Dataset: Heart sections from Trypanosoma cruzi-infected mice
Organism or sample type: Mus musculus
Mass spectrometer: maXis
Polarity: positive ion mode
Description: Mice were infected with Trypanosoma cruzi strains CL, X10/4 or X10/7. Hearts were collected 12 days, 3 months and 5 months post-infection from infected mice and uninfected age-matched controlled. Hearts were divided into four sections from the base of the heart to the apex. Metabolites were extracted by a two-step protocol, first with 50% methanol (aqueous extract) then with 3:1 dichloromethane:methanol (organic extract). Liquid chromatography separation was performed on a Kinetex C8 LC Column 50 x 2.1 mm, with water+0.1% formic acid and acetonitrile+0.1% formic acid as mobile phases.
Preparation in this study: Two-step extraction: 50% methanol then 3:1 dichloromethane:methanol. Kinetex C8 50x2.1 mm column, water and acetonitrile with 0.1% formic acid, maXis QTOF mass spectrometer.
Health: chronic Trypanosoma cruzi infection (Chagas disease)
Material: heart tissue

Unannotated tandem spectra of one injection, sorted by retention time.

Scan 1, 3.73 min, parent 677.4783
{86.0982, 23}  {98.9872, 5}  {104.1077, 4}  {125.0017, 21}  {143.0119, 4}  {184.0746, 100}  {185.0778, 6}  {677.4807, 60}

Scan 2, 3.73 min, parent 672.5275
{86.0988, 31}  {89.0613, 20}  {95.0851, 6}  {121.1003, 6}  {125.0023, 31}  {133.0882, 11}  {173.0663, 7}  {177.1116, 6}  {184.0755, 100}  {672.5282, 14}

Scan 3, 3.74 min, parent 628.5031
{86.1000, 26}  {89.0619, 100}  {90.0635, 12}  {98.9851, 18}  {125.0026, 42}  {133.0891, 43}  {177.1174, 24}  {184.0771, 53}  {415.2542, 16}  {628.5019, 31}

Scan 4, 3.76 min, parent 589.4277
{79.0549, 3}  {81.0701, 3}  {85.0527, 2}  {89.0616, 2}  {98.9853, 2}  {121.0723, 2}  {125.0026, 4}  {184.0756, 13}  {402.2021, 2}  {589.4282, 100}

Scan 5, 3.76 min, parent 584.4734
{81.0737, 17}  {86.0997, 23}  {89.0616, 100}  {98.9861, 29}  {125.0021, 64}  {133.0901, 50}  {184.0730, 50}  {341.3037, 17}  {371.2278, 73}  {584.4754, 44}

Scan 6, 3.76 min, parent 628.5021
{86.0977, 44}  {89.0629, 57}  {110.0744, 25}  {119.0586, 16}  {125.0019, 36}  {133.0879, 43}  {184.0768, 100}  {186.0802, 24}  {545.4014, 24}  {628.4986, 53}

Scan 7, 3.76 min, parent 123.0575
{79.0558, 9}  {80.0490, 52}  {80.9441, 3}  {83.0637, 6}  {96.0481, 43}  {123.0575, 100}

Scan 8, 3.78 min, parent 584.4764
{86.0987, 34}  {89.0613, 100}  {98.9858, 26}  {125.0013, 35}  {133.0891, 31}  {177.1153, 29}  {184.0738, 93}  {185.0854, 29}  {371.2288, 53}  {584.4684, 59}

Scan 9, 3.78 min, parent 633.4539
{84.0814, 5}  {86.0993, 26}  {89.0620, 5}  {98.9853, 10}  {105.0731, 6}  {117.0708, 5}  {121.1005, 5}  {125.0028, 21}  {184.0751, 90}  {633.4563, 100}

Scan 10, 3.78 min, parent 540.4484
{89.0626, 70}  {110.0747, 15}  {125.0048, 19}  {125.0982, 29}  {133.0888, 50}  {177.1168, 16}  {184.0723, 48}  {327.2042, 100}  {349.1830, 20}  {537.3262, 19}

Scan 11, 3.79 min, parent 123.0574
{78.0348, 9}  {80.0512, 52}  {81.0527, 9}  {96.0440, 26}  {107.0643, 10}  {108.0114, 10}  {123.0574, 100}

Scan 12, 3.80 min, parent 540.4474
{86.0981, 16}  {89.0617, 100}  {95.0514, 17}  {120.0841, 20}  {133.0901, 13}  {177.1196, 24}  {184.0798, 22}  {262.2589, 14}  {327.2009, 24}  {328.2076, 20}

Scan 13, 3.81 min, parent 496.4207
{81.0680, 13}  {86.0986, 48}  {89.0628, 23}  {125.0022, 68}  {151.0990, 14}  {184.0761, 100}  {271.9832, 13}  {283.1773, 67}  {355.3391, 13}  {496.4221, 25}

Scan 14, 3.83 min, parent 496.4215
{86.0983, 68}  {89.0623, 81}  {98.9845, 21}  {104.1113, 67}  {107.0739, 29}  {124.9971, 51}  {133.0894, 55}  {177.1140, 21}  {184.0752, 100}  {283.1738, 26}

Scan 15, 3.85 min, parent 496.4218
{84.0818, 18}  {86.0988, 27}  {104.1043, 44}  {125.0025, 39}  {126.0102, 12}  {127.0051, 13}  {184.0755, 100}  {185.0834, 23}  {283.1740, 23}  {426.8060, 13}

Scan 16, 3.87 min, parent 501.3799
{85.0769, 12}  {87.0460, 12}  {107.0866, 12}  {164.0531, 14}  {176.1105, 12}  {184.0758, 27}  {237.1115, 15}  {254.2223, 12}  {410.1477, 15}  {501.3754, 100}

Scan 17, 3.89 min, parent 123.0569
{78.0385, 21}  {80.0511, 38}  {81.0701, 9}  {83.0620, 5}  {96.0456, 27}  {123.0572, 100}

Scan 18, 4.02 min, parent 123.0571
{80.0511, 20}  {83.0634, 8}  {96.0458, 15}  {123.0573, 100}

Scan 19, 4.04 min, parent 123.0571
{78.0379, 12}  {80.0520, 60}  {83.0620, 7}  {96.0445, 10}  {123.0552, 100}

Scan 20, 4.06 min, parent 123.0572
{80.0348, 9}  {80.0521, 34}  {82.0738, 12}  {96.0468, 11}  {123.0566, 100}

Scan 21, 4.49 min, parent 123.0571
{79.0343, 12}  {79.0568, 8}  {80.0505, 100}  {96.0457, 20}  {97.0513, 8}  {105.0473, 12}  {106.0294, 23}  {123.0562, 46}

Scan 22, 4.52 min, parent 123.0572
{80.0526, 87}  {82.0669, 6}  {83.0627, 23}  {84.0469, 6}  {96.0460, 17}  {105.0713, 8}  {107.0747, 14}  {108.0471, 6}  {123.0566, 100}

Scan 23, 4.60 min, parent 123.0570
{80.0518, 100}  {83.0644, 10}  {96.0464, 37}  {106.0289, 8}  {123.0573, 65}

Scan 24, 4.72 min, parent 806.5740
{86.0985, 22}  {125.0014, 17}  {184.0752, 100}  {185.0791, 7}

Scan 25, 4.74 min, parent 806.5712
{86.0982, 20}  {125.0022, 16}  {184.0751, 100}  {185.0782, 6}

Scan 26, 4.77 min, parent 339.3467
{83.0347, 67}  {83.0863, 97}  {85.1041, 69}  {93.0725, 95}  {100.0850, 89}  {152.0152, 69}  {193.1992, 75}  {219.2101, 69}  {223.2045, 100}  {321.3334, 79}

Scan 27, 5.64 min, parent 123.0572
{80.0518, 92}  {83.0645, 25}  {84.0623, 5}  {96.0454, 64}  {123.0597, 100}

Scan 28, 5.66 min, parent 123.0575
{79.0437, 4}  {80.0517, 18}  {95.0620, 9}  {96.0454, 15}  {123.0585, 100}

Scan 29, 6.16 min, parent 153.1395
{110.0736, 9}  {125.0113, 11}  {125.1139, 6}  {153.1412, 100}

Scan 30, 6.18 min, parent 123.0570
{78.0360, 17}  {79.0550, 7}  {80.0519, 78}  {83.0630, 7}  {96.0446, 18}  {97.0830, 6}  {105.0454, 8}  {123.0563, 100}

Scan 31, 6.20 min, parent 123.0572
{78.0371, 8}  {79.0551, 10}  {80.0517, 53}  {83.0617, 9}  {96.0431, 5}  {105.0458, 5}  {105.0688, 5}  {106.0322, 5}  {106.0712, 6}  {123.0564, 100}

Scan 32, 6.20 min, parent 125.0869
{84.0671, 64}  {85.0415, 100}  {116.9643, 86}

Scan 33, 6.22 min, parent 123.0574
{78.0362, 14}  {80.0516, 75}  {83.0646, 25}  {94.0653, 5}  {94.9383, 6}  {96.0452, 6}  {107.0627, 12}  {123.0569, 100}

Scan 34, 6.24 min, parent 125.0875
{80.0483, 65}  {81.0559, 41}  {83.0620, 77}  {84.0584, 26}  {97.0655, 30}  {107.0597, 27}  {125.0841, 100}

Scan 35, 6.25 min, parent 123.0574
{80.0509, 100}  {83.0656, 14}  {96.0441, 22}  {107.0780, 12}  {123.0565, 54}

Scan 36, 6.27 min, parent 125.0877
{81.0498, 67}  {83.0639, 100}  {107.0623, 69}  {108.0634, 71}  {108.0783, 46}

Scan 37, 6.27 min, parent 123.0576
{80.0510, 68}  {83.0621, 17}  {96.0452, 8}  {96.1030, 4}  {97.0800, 11}  {105.0456, 6}  {110.0612, 7}  {123.0570, 100}

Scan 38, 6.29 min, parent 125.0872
{83.0401, 47}  {83.0638, 58}  {84.0572, 100}  {97.0524, 47}  {125.0870, 98}

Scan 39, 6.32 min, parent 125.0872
{81.0578, 71}  {83.0631, 100}  {84.0452, 13}  {106.0512, 21}  {107.0612, 25}

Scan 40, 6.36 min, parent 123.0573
{79.0023, 4}  {80.0510, 52}  {82.0620, 13}  {83.0591, 18}  {96.0475, 18}  {106.0658, 8}  {123.0581, 100}

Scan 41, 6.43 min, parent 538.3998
{251.0444, 3}  {281.2965, 14}  {282.2811, 100}  {283.2842, 21}  {299.3086, 10}  {310.3081, 5}  {538.3986, 20}

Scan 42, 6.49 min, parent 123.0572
{78.0355, 22}  {80.0515, 24}  {83.0618, 26}  {94.0657, 12}  {95.0623, 13}  {96.0461, 19}  {105.0492, 12}  {106.0281, 12}  {123.0572, 100}

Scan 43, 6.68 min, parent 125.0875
{80.0482, 11}  {83.0628, 100}  {84.0680, 35}  {95.0626, 17}  {105.0455, 19}  {107.0614, 12}

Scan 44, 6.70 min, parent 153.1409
{93.0482, 7}  {96.0810, 16}  {98.0734, 5}  {107.0623, 8}  {123.0891, 4}  {125.1072, 4}  {136.0540, 15}  {137.0957, 6}  {153.1408, 100}

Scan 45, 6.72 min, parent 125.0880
{78.0367, 18}  {80.0511, 20}  {82.0541, 24}  {83.0631, 100}  {84.0569, 22}  {100.9505, 9}  {107.0624, 17}  {119.9628, 14}

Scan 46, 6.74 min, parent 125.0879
{83.0621, 100}  {83.0967, 14}  {84.0582, 29}  {107.0625, 51}  {109.0745, 23}  {123.0597, 22}

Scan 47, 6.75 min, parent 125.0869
{79.0545, 12}  {81.0563, 12}  {83.0630, 60}  {84.0482, 30}  {85.0784, 11}  {96.0441, 10}  {107.0639, 12}  {108.0583, 13}  {110.0688, 15}  {125.0843, 100}

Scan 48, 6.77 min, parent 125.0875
{80.0511, 12}  {83.0620, 100}  {84.0586, 10}

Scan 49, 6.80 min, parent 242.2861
{85.0660, 9}  {86.0622, 9}  {111.0448, 10}  {115.0195, 13}  {125.0958, 15}  {144.0685, 15}  {147.0493, 11}  {163.0671, 10}  {221.1478, 10}  {242.2894, 100}

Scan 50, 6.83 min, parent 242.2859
{87.1029, 12}  {88.0809, 15}  {121.0766, 16}  {128.9102, 12}  {129.0525, 42}  {131.0287, 14}  {159.0628, 8}  {163.0728, 13}  {242.2886, 100}

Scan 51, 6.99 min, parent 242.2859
{95.0080, 7}  {97.0668, 8}  {109.0421, 8}  {113.0198, 29}  {128.0642, 8}  {129.0481, 10}  {143.0647, 10}  {147.0394, 7}  {214.1528, 9}  {242.2882, 100}

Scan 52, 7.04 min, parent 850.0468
{86.0989, 11}  {125.0005, 12}  {184.0744, 38}  {243.9468, 9}  {245.9378, 29}  {319.9335, 17}  {675.9809, 11}  {808.0020, 100}  {809.0060, 13}  {850.0533, 9}

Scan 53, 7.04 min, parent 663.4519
{147.1192, 16}  {251.0513, 22}  {327.0786, 58}  {383.1406, 49}  {439.2039, 65}  {495.2675, 100}  {496.2716, 20}  {551.3326, 29}  {607.3914, 23}  {663.4595, 18}

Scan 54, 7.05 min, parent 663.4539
{147.1192, 22}  {251.0491, 48}  {327.0793, 100}  {328.0808, 21}  {383.1425, 67}  {439.2028, 62}  {495.2665, 76}  {496.2708, 20}  {551.3302, 43}  {663.4553, 21}

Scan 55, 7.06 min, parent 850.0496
{175.9901, 11}  {184.0761, 41}  {245.9409, 20}  {247.9324, 11}  {543.9574, 9}  {563.9604, 9}  {675.9743, 25}  {808.0008, 100}  {809.0076, 14}  {850.0562, 9}

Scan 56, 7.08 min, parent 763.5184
{86.0982, 31}  {87.0463, 7}  {97.0799, 9}  {98.0733, 10}  {101.0731, 95}  {102.1298, 15}  {104.1089, 5}  {125.0008, 25}  {184.0744, 100}  {185.0798, 7}

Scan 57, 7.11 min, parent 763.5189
{86.0977, 19}  {87.0439, 4}  {97.0789, 8}  {101.0728, 76}  {102.0757, 8}  {102.1288, 18}  {125.0007, 19}  {184.0752, 100}  {185.0784, 7}  {203.1880, 3}

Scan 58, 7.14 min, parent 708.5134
{251.0491, 31}  {327.0783, 47}  {383.1445, 27}  {439.2037, 100}  {495.2686, 69}  {496.2753, 21}  {551.3317, 34}  {607.3885, 28}  {608.3907, 24}  {663.4519, 35}

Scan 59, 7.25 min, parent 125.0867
{81.0527, 11}  {83.0613, 65}  {84.0442, 7}  {84.0609, 30}  {106.0690, 10}  {107.0619, 31}  {109.0398, 7}  {125.0868, 100}

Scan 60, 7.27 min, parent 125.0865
{81.0536, 7}  {83.0620, 100}  {83.9568, 6}  {84.0489, 7}  {105.0645, 6}  {106.0672, 8}  {107.0625, 20}  {108.0708, 7}  {125.0840, 68}

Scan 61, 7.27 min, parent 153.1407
{84.0449, 10}  {95.0633, 10}  {109.0697, 7}  {110.0755, 8}  {111.0587, 8}  {111.0903, 7}  {123.0900, 5}  {125.1081, 17}  {138.1142, 7}  {153.1404, 100}

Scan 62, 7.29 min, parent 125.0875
{81.0608, 8}  {83.0627, 100}  {84.0582, 17}  {84.0805, 9}  {107.0639, 20}

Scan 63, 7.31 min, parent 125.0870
{79.0565, 6}  {82.0551, 7}  {83.0629, 37}  {84.0487, 30}  {84.0689, 7}  {107.0612, 16}  {109.0520, 5}  {109.0721, 8}  {123.0974, 6}  {125.0869, 100}

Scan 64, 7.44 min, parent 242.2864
{83.0836, 8}  {119.0617, 8}  {129.0490, 6}  {131.0270, 10}  {144.0851, 11}  {170.0533, 9}  {181.0661, 6}  {223.1634, 12}  {225.1410, 8}  {242.2881, 100}

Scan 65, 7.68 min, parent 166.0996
{83.0619, 13}  {84.0492, 12}  {107.0615, 9}  {116.0534, 5}  {122.0847, 39}  {124.0877, 100}  {125.0923, 14}  {149.0231, 11}  {149.0898, 17}  {166.0981, 41}

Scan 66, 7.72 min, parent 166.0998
{80.0528, 4}  {83.0640, 11}  {91.0584, 4}  {121.0887, 5}  {123.0853, 8}  {124.0891, 100}  {125.0848, 6}  {137.1052, 5}  {148.0897, 18}  {149.0763, 4}

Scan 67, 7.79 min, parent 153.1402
{84.0492, 5}  {94.0695, 5}  {99.0905, 6}  {109.0767, 7}  {110.0758, 5}  {119.0336, 5}  {123.0960, 5}  {124.0936, 6}  {125.1102, 13}  {153.1412, 100}

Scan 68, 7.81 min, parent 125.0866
{79.0604, 9}  {81.0482, 3}  {83.0619, 100}  {84.0472, 21}  {84.0806, 9}  {97.0655, 7}  {107.0615, 31}  {125.0869, 47}

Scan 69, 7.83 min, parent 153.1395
{83.0642, 6}  {93.0549, 7}  {95.0474, 7}  {96.0833, 10}  {109.0789, 7}  {111.0897, 3}  {123.0626, 8}  {124.0868, 5}  {137.0971, 4}  {153.1410, 100}

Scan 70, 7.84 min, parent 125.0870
{82.9473, 13}  {83.0625, 100}  {84.0456, 18}  {84.0575, 21}  {84.0833, 7}  {96.0662, 7}  {107.0630, 44}  {125.0870, 82}

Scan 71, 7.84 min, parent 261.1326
{119.0849, 17}  {146.0616, 11}  {149.1002, 14}  {150.1080, 17}  {214.1164, 17}  {261.1302, 100}

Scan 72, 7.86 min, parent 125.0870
{74.9390, 6}  {83.0634, 100}  {84.0461, 22}  {84.0574, 21}  {84.0773, 8}  {85.0587, 10}  {99.0655, 7}  {108.0625, 5}  {109.0797, 7}  {125.0874, 52}

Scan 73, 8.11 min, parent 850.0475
{175.9895, 9}  {245.9372, 20}  {248.9183, 8}  {299.9269, 6}  {319.9337, 8}  {543.9653, 5}  {675.9841, 15}  {808.0000, 100}  {809.0087, 21}  {850.0432, 7}

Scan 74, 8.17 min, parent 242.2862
{79.0218, 12}  {85.1022, 6}  {95.0847, 7}  {105.0648, 11}  {113.0190, 8}  {129.0497, 9}  {159.0901, 8}  {200.1190, 8}  {201.1353, 8}  {242.2882, 100}

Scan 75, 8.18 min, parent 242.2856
{82.0674, 8}  {113.0168, 13}  {115.1115, 8}  {127.0312, 9}  {129.0481, 7}  {131.0512, 14}  {154.0705, 10}  {168.0796, 9}  {225.1437, 7}  {242.2886, 100}

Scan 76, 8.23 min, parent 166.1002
{83.0620, 12}  {84.0455, 4}  {123.0784, 5}  {124.0895, 100}  {125.0828, 18}  {126.0802, 11}  {147.0533, 10}  {152.0992, 5}  {166.0966, 20}

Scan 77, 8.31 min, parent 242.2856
{85.1024, 7}  {113.0177, 13}  {113.0341, 8}  {129.0475, 19}  {141.1273, 8}  {144.0583, 8}  {145.0461, 7}  {169.0641, 6}  {175.0845, 6}  {242.2882, 100}

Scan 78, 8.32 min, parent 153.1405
{96.0825, 10}  {108.0625, 6}  {109.0765, 6}  {110.0699, 6}  {112.1164, 6}  {124.0939, 4}  {125.1081, 16}  {136.0601, 5}  {137.0407, 4}  {153.1413, 100}

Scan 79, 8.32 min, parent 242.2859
{85.1050, 11}  {90.0344, 11}  {107.0618, 8}  {113.0165, 18}  {158.0782, 12}  {207.1369, 12}  {223.1624, 9}  {226.1095, 10}  {237.8341, 10}  {242.2892, 100}

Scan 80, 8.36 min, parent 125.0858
{81.0514, 3}  {83.0620, 100}  {83.9906, 4}  {84.0593, 37}  {97.0494, 9}  {106.0666, 7}  {107.0605, 19}  {108.0643, 6}  {125.0829, 82}

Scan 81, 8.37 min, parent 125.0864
{78.0351, 5}  {83.0623, 100}  {84.0629, 12}  {96.9054, 6}  {97.0561, 5}  {97.0761, 6}  {107.0619, 16}  {110.0848, 6}  {125.0852, 74}

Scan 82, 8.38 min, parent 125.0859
{80.0508, 10}  {82.0683, 8}  {83.0626, 100}  {84.0494, 20}  {97.0519, 9}  {106.0648, 7}  {107.0629, 31}  {108.0667, 9}  {125.0869, 71}

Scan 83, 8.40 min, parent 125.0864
{80.0493, 10}  {83.0625, 100}  {84.0529, 37}  {89.0292, 6}  {97.0395, 10}  {97.0537, 6}  {106.0582, 7}  {107.0598, 7}  {108.0680, 15}  {125.0890, 53}

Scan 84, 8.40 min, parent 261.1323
{105.0438, 4}  {105.0741, 12}  {108.0595, 18}  {109.0781, 10}  {111.0357, 13}  {135.0784, 11}  {161.1367, 17}  {219.1942, 15}  {248.1136, 15}  {261.1294, 100}

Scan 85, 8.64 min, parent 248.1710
{83.0628, 45}  {107.0624, 14}  {108.0649, 9}  {122.0791, 10}  {124.0866, 100}  {125.0961, 10}  {133.0683, 10}  {148.0889, 42}  {231.1591, 10}  {246.2420, 14}

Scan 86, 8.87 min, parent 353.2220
{81.0725, 9}  {86.0995, 14}  {116.0502, 9}  {124.0906, 26}  {137.0587, 10}  {148.0876, 100}  {184.0734, 10}  {189.1160, 15}  {230.1412, 82}  {340.8329, 12}

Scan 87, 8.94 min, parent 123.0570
{80.0448, 19}  {97.9498, 12}  {100.9540, 8}  {101.9478, 9}  {106.0052, 6}  {110.9589, 8}  {115.9623, 12}  {116.9712, 15}  {119.9599, 23}  {123.0565, 100}

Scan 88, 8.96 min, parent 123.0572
{74.9394, 5}  {80.0522, 79}  {80.9314, 6}  {83.0660, 5}  {98.9436, 5}  {123.0574, 100}

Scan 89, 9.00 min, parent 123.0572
{78.0367, 10}  {80.0510, 100}  {81.0708, 10}  {83.0610, 13}  {96.0475, 38}  {123.0556, 75}

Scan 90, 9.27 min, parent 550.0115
{74.9362, 27}  {95.0126, 21}  {115.9612, 46}  {117.9588, 21}  {133.9728, 100}  {151.9867, 26}  {175.9983, 20}  {245.9476, 20}  {247.9383, 23}  {526.9918, 30}

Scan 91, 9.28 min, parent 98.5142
{87.0069, 100}  {88.0238, 23}  {90.9512, 62}  {91.9518, 18}  {95.0206, 24}  {96.0075, 85}  {97.0101, 36}

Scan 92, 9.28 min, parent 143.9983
{84.9615, 100}  {101.9520, 15}  {115.0077, 15}  {116.9718, 16}  {117.9378, 16}  {119.9511, 16}  {134.0128, 15}  {137.9705, 18}  {138.9940, 20}  {140.0314, 14}

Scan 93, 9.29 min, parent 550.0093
{90.9499, 70}  {95.0112, 41}  {115.9613, 87}  {131.9742, 32}  {133.9717, 100}  {245.9372, 58}  {247.9256, 32}  {248.9185, 29}  {391.9478, 28}  {489.2892, 26}

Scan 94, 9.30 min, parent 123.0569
{80.0518, 100}  {81.0542, 8}  {90.9496, 14}  {96.0458, 22}  {99.9509, 27}  {100.9457, 6}  {108.9609, 23}  {112.9719, 6}  {117.9599, 14}  {123.0570, 89}

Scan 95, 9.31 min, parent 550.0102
{74.9342, 47}  {90.9501, 25}  {95.0126, 21}  {115.9675, 27}  {131.9780, 32}  {133.9699, 100}  {245.9371, 31}  {247.9331, 44}  {265.9396, 21}  {526.9864, 33}

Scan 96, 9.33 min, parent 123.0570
{78.0345, 8}  {80.0508, 60}  {80.9348, 5}  {96.0476, 16}  {97.0326, 4}  {99.9483, 14}  {105.0710, 5}  {108.9614, 10}  {117.9598, 13}  {123.0567, 100}

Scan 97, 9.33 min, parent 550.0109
{74.9396, 25}  {90.9476, 24}  {95.0124, 50}  {115.9632, 94}  {133.9710, 100}  {155.9809, 26}  {210.9180, 27}  {245.9417, 37}  {247.9384, 46}  {527.0042, 36}

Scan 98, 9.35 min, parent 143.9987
{74.9403, 13}  {84.9611, 100}  {85.0147, 20}  {91.0540, 12}  {93.9605, 16}  {101.9514, 13}  {110.9782, 11}  {121.9685, 32}  {132.0649, 16}  {137.9725, 12}

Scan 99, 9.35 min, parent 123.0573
{74.9419, 4}  {78.0350, 10}  {80.0516, 58}  {90.9505, 12}  {96.0464, 7}  {98.9547, 4}  {99.9504, 3}  {100.9358, 4}  {117.9621, 5}  {123.0579, 100}

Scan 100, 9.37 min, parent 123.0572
{78.0356, 7}  {78.9976, 4}  {80.0516, 100}  {83.9249, 4}  {90.9499, 13}  {96.0472, 29}  {99.9493, 20}  {113.9601, 5}  {117.9611, 9}  {123.0571, 66}
